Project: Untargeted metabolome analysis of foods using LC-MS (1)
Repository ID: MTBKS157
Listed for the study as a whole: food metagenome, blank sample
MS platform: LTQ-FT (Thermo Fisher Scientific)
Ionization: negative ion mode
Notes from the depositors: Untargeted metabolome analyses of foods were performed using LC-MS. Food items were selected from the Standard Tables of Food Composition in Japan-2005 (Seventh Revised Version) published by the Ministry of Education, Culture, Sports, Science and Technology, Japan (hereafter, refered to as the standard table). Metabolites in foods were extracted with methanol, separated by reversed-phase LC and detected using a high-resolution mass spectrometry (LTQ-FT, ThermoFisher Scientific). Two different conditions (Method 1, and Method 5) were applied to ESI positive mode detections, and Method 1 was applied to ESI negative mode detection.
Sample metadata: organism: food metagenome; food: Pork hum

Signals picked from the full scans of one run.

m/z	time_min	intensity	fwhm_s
786.136	12.54	1.6e4	11
697.144	12.54	1.5e4	12
382.000	12.54	1.4e4	7
828.228	12.54	1.3e4	11
782.093	12.54	1.2e4	9
395.036	12.57	4.4e4	13
380.003	12.57	3.0e4	13
739.167	12.57	2.5e4	15
457.037	12.57	2.0e4	15
783.187	12.57	1.9e4	17
497.016	12.57	1.9e4	11
505.178	12.57	1.4e4	23
601.110	12.57	1.3e4	13
397.034	12.57	1.2e4	13
442.104	12.57	1.2e4	26
634.071	12.60	4.5e4	11
439.057	12.60	3.5e4	20
610.059	12.60	3.1e4	11
703.207	12.60	2.4e4	20
675.162	12.60	2.3e4	15
599.113	12.60	2.0e4	23
495.018	12.60	1.7e4	15
700.135	12.63	3.3e4	8
811.202	12.63	2.2e4	12
181.072	12.63	2.2e4	47
650.065	12.63	2.0e4	12
460.028	12.63	1.9e4	7
420.009	12.63	1.7e4	7
259.022	12.63	1.6e4	24
709.114	12.63	1.5e4	7
706.182	12.66	6.3e4	8
725.109	12.66	2.0e4	6
692.073	12.66	1.9e4	8
652.081	12.66	1.8e4	9
707.107	12.69	6.7e4	6
713.153	12.69	6.5e4	6
670.092	12.69	6.1e4	8
749.130	12.69	5.1e4	8
478.109	12.69	4.2e4	9
406.996	12.69	2.6e4	8
694.103	12.71	6.2e4	11
848.139	12.71	5.9e4	7
1033.173	12.71	5.4e4	9
789.149	12.71	3.9e4	24
690.531	12.71	3.2e4	20
854.228	12.71	2.5e4	24
394.595	12.71	2.1e4	27
633.087	12.71	1.8e4	17
460.362	12.71	1.8e4	24
1381.026	12.71	1.5e4	12
1196.187	12.73	5.7e4	8
1068.124	12.73	2.7e4	16
611.609	12.73	2.4e4	20
899.079	12.73	2.0e4	19
1202.278	12.73	1.7e4	17
981.136	12.73	1.7e4	18
1063.661	12.73	1.5e4	14
529.110	12.73	1.3e4	21
1037.203	12.73	1.3e4	15
607.070	12.76	7.6e4	22
1127.652	12.76	6.1e4	22
623.136	12.76	5.5e4	8
592.178	12.76	4.8e4	12
689.156	12.76	3.7e4	22
845.085	12.76	3.6e4	17
611.044	12.76	2.8e4	17
450.789	12.76	2.4e4	21
844.094	12.76	2.1e4	13
359.739	12.76	2.1e4	13
1066.079	12.76	2.0e4	14
638.069	12.76	2.0e4	15
494.093	12.76	1.8e4	14
1015.280	12.76	1.5e4	11
1120.627	12.79	7.5e4	20
516.977	12.79	7.0e4	20
1124.128	12.79	7.0e4	22
349.044	12.79	5.8e4	19
929.091	12.79	5.6e4	11
1122.375	12.79	5.2e4	22
1141.113	12.79	5.0e4	14
695.109	12.79	5.0e4	14
510.125	12.79	4.6e4	14
1348.941	12.79	4.0e4	17
690.519	12.79	4.0e4	13
613.796	12.79	4.0e4	11
966.132	12.79	3.7e4	22
934.646	12.79	3.6e4	11
1062.111	12.79	3.5e4	13
997.199	12.79	3.4e4	17
878.144	12.79	3.3e4	16
1103.112	12.79	3.3e4	12
945.637	12.79	3.2e4	8
867.154	12.79	3.0e4	13
1092.621	12.79	2.9e4	7
1108.668	12.79	2.8e4	9
1129.421	12.79	2.5e4	22
957.136	12.79	2.5e4	20
520.341	12.79	2.2e4	24
424.937	12.79	2.2e4	15
695.121	12.79	2.2e4	11
1277.141	12.79	2.1e4	11
445.007	12.79	1.9e4	22
527.103	12.79	1.9e4	18
539.601	12.79	1.9e4	20
695.038	12.79	1.2e4	8
1065.618	12.82	5.2e4	13
1402.178	12.82	5.1e4	11
348.037	12.82	5.0e4	17
918.101	12.82	4.9e4	11
628.064	12.82	4.8e4	16
1215.202	12.82	3.7e4	9
139.020	12.82	3.5e4	11
1134.173	12.82	3.4e4	9
561.638	12.82	3.4e4	20
481.781	12.82	3.3e4	17
674.489	12.82	3.1e4	19
562.516	12.82	3.0e4	22
749.430	12.82	2.5e4	19
520.216	12.82	2.4e4	20
480.815	12.82	2.4e4	19
1381.005	12.82	2.3e4	9
1282.696	12.82	2.2e4	9
394.586	12.82	2.0e4	10
517.597	12.82	2.0e4	19
460.352	12.82	1.9e4	14
450.226	12.82	1.8e4	8
613.785	12.82	1.5e4	16
211.001	12.82	1.2e4	16
1043.081	12.85	6.1e4	14
1052.169	12.85	5.6e4	9
1041.680	12.85	5.3e4	13
1201.273	12.85	4.4e4	19
1239.142	12.85	4.0e4	13
1052.670	12.85	3.5e4	14
955.118	12.85	2.7e4	22
1120.162	12.85	2.3e4	8
750.995	12.85	2.3e4	11
608.073	12.85	2.2e4	15
1063.159	12.85	2.2e4	18
695.042	12.85	1.9e4	9
449.382	12.85	1.9e4	24
695.022	12.85	1.9e4	9
558.585	12.85	1.8e4	19
695.128	12.85	1.6e4	15
891.093	12.89	6.1e4	14
899.149	12.89	5.0e4	22
1082.092	12.89	4.9e4	17
1065.075	12.89	4.6e4	16
1226.193	12.89	3.8e4	14
613.814	12.89	3.6e4	22
986.185	12.89	2.9e4	15
690.540	12.89	2.9e4	23
519.965	12.89	2.4e4	20
552.432	12.89	2.2e4	29
673.162	12.89	2.0e4	14
347.045	12.89	2.0e4	21
1103.072	12.92	7.5e4	19
1163.096	12.92	6.5e4	19
475.049	12.92	4.4e4	11
1083.183	12.92	3.5e4	14
613.805	12.92	3.0e4	19
841.134	12.92	2.8e4	20
816.050	12.92	2.5e4	13
688.172	12.92	2.3e4	16
1409.249	12.92	2.3e4	15
775.027	12.95	7.2e4	12
565.167	12.95	3.4e4	10
1185.077	12.95	2.7e4	10
1033.327	12.95	2.3e4	10
1223.256	12.95	2.2e4	21
791.001	12.95	2.2e4	8
1063.207	12.95	2.1e4	22
941.123	12.95	2.1e4	13
629.052	12.95	1.9e4	12
785.057	12.95	1.6e4	12
369.022	12.97	6.2e4	18
1109.080	12.97	4.5e4	12
739.050	12.97	3.1e4	12
837.028	12.97	3.1e4	10
587.149	12.97	2.7e4	8
684.107	12.97	2.1e4	5
1159.179	12.97	1.9e4	7
713.153	13.00	5.9e4	15
671.146	13.00	5.8e4	12
749.130	13.00	4.8e4	14
633.127	13.00	3.7e4	12
981.176	13.00	3.4e4	10
949.176	13.00	2.9e4	6
811.131	13.00	2.8e4	13
685.280	13.00	2.7e4	10
587.078	13.00	2.6e4	13
1003.156	13.00	1.5e4	5
290.088	13.00	1.3e4	10
343.125	13.03	6.3e4	10
579.146	13.03	5.8e4	10
835.144	13.03	5.4e4	12
466.999	13.03	4.0e4	17
601.128	13.03	3.6e4	10
359.075	13.03	2.5e4	10
426.980	13.03	2.0e4	17
771.112	13.03	1.9e4	12
479.854	13.03	1.7e4	17
751.127	13.03	1.4e4	12
561.251	13.03	1.4e4	10
628.071	13.03	1.3e4	8
575.231	13.05	2.8e4	8
857.127	13.05	2.5e4	10
231.099	13.05	2.4e4	10
831.228	13.08	2.5e4	13
807.089	13.08	1.6e4	12
978.203	13.08	1.4e4	12
545.056	13.11	3.1e4	12
874.166	13.11	1.7e4	11
437.060	13.14	3.2e4	14
723.233	13.14	2.5e4	17
781.192	13.14	1.2e4	14
505.177	13.14	1.2e4	18
541.154	13.17	5.0e4	23
584.078	13.17	3.1e4	11
671.064	13.17	1.8e4	9
599.113	13.17	1.3e4	14
381.098	13.20	4.8e4	23
703.207	13.20	2.0e4	21
543.151	13.20	2.0e4	19
439.057	13.20	1.9e4	16
674.062	13.20	1.7e4	13
870.251	13.20	1.6e4	13
539.067	13.23	4.5e4	11
694.103	13.26	6.5e4	9
816.150	13.26	5.5e4	9
404.015	13.26	4.8e4	7
748.146	13.26	3.2e4	7
444.033	13.26	2.5e4	7
528.135	13.26	1.8e4	7
406.012	13.26	1.6e4	7
716.085	13.26	1.6e4	9
383.114	13.26	1.4e4	7
838.131	13.26	1.2e4	7
531.136	13.29	3.0e4	10
1017.210	13.29	2.2e4	8
999.143	13.29	1.6e4	11
528.205	13.29	1.6e4	9
226.997	13.29	1.4e4	9
606.085	13.29	1.3e4	7
347.053	13.29	1.2e4	5
998.161	13.32	6.6e4	6
671.076	13.32	6.3e4	8
673.092	13.32	4.8e4	7
995.229	13.32	3.9e4	6
669.097	13.32	1.6e4	17
672.047	13.32	1.3e4	6
519.157	13.35	5.1e4	4
829.212	13.35	3.7e4	9
211.001	13.35	3.6e4	11
681.209	13.35	2.5e4	6
661.112	13.35	2.4e4	10
394.603	13.35	1.7e4	14
337.078	13.35	1.3e4	11
523.072	13.37	7.3e4	6
810.102	13.37	6.8e4	6
884.100	13.37	6.0e4	4
826.098	13.37	5.3e4	6
709.113	13.37	4.6e4	6
981.135	13.37	4.2e4	21
483.074	13.37	3.1e4	16
1348.941	13.37	2.5e4	14
751.778	13.37	2.5e4	16
1118.887	13.37	2.2e4	17
789.189	13.37	2.0e4	16
552.441	13.37	1.9e4	13
424.955	13.37	1.9e4	14
611.610	13.37	1.9e4	17
745.549	13.37	1.8e4	19
957.140	13.37	1.7e4	17
460.369	13.37	1.5e4	19
750.211	13.39	7.7e4	16
677.026	13.39	7.7e4	14
562.955	13.39	7.5e4	17
612.651	13.39	7.4e4	16
675.755	13.39	7.1e4	14
516.977	13.39	6.9e4	14
747.096	13.39	6.9e4	17
1120.629	13.39	6.6e4	16
612.102	13.39	6.6e4	4
482.105	13.39	6.3e4	9
673.227	13.39	6.1e4	14
748.650	13.39	6.0e4	16
1127.650	13.39	5.9e4	16
561.200	13.39	5.8e4	19
560.326	13.39	5.5e4	16
1122.375	13.39	5.1e4	16
991.129	13.39	4.9e4	4
518.467	13.39	4.9e4	16
610.573	13.39	4.9e4	16
563.837	13.39	4.9e4	16
613.696	13.39	4.6e4	12
839.174	13.39	4.1e4	16
671.970	13.39	4.1e4	12
483.723	13.39	4.0e4	16
615.795	13.39	3.5e4	16
996.145	13.39	3.5e4	16
966.131	13.39	3.4e4	14
1354.017	13.39	3.3e4	16
518.094	13.39	3.2e4	16
520.717	13.39	3.2e4	17
674.488	13.39	3.2e4	11
480.495	13.39	3.1e4	14
560.763	13.39	3.0e4	14
960.972	13.39	3.0e4	14
559.455	13.39	3.0e4	16
1343.905	13.39	3.0e4	14
481.781	13.39	2.9e4	14
519.589	13.39	2.8e4	14
450.507	13.39	2.6e4	14
561.638	13.39	2.4e4	16
1129.420	13.39	2.4e4	18
520.341	13.39	2.4e4	14
963.545	13.39	2.3e4	14
480.174	13.39	2.2e4	16
749.430	13.39	2.0e4	19
750.993	13.39	2.0e4	12
559.890	13.39	2.0e4	17
451.072	13.39	1.9e4	16
516.236	13.39	1.8e4	11
564.279	13.39	1.7e4	17
448.263	13.39	1.7e4	16
480.816	13.39	1.6e4	19
675.107	13.39	1.4e4	8
127.331	13.39	1.3e4	12
753.161	13.42	7.5e4	6
1124.129	13.42	6.2e4	16
481.137	13.42	4.4e4	16
1125.886	13.42	4.0e4	16
518.840	13.42	3.3e4	16
690.559	13.42	3.3e4	8
479.854	13.42	3.2e4	16
840.154	13.42	2.5e4	16
841.135	13.42	2.5e4	16
424.965	13.42	2.3e4	8
449.944	13.42	2.1e4	16
527.077	13.42	2.1e4	14
564.722	13.42	2.0e4	14
975.178	13.42	1.9e4	6
519.965	13.42	1.9e4	17
448.542	13.42	1.8e4	14
842.119	13.42	1.7e4	23
449.382	13.42	1.7e4	17
520.968	13.42	1.5e4	14
517.597	13.42	1.4e4	17
736.209	13.44	6.0e4	6
842.238	13.44	5.9e4	6
767.141	13.44	5.6e4	6
873.238	13.44	4.6e4	6
554.077	13.44	4.1e4	8
792.184	13.44	4.0e4	6
1021.243	13.44	2.9e4	9
954.167	13.44	2.9e4	6
920.162	13.44	2.8e4	5
520.072	13.44	2.4e4	11
788.153	13.44	2.4e4	6
367.052	13.44	2.1e4	11
691.102	13.44	1.7e4	16
539.614	13.44	1.3e4	17
844.097	13.44	1.2e4	14
535.154	13.47	6.2e4	5
621.153	13.47	4.9e4	6
1038.450	13.47	3.7e4	8
697.205	13.47	3.2e4	7
889.234	13.47	2.3e4	5
642.086	13.47	2.3e4	7
841.179	13.47	2.2e4	8
666.097	13.47	2.1e4	8
596.126	13.47	2.0e4	8
822.157	13.47	1.8e4	6
573.098	13.47	1.8e4	8
588.109	13.47	1.5e4	10
571.131	13.50	3.3e4	8
681.175	13.50	3.0e4	7
925.196	13.50	2.8e4	7
429.126	13.50	2.7e4	16
303.050	13.50	2.6e4	7
612.121	13.50	2.5e4	10
747.161	13.50	1.9e4	7
520.089	13.50	1.8e4	17
733.167	13.50	1.8e4	7
661.074	13.50	1.7e4	10
749.162	13.50	1.6e4	7
941.188	13.50	1.2e4	7
1381.044	13.50	1.2e4	15
389.034	13.53	5.6e4	11
643.070	13.53	3.2e4	11
257.078	13.53	1.9e4	9
465.087	13.53	1.4e4	13
373.039	13.55	5.1e4	7
681.209	13.55	2.4e4	11
560.065	13.55	1.6e4	11
866.090	13.55	1.4e4	9
682.091	13.55	1.4e4	11
343.028	13.55	1.3e4	9
690.058	13.58	2.2e4	13
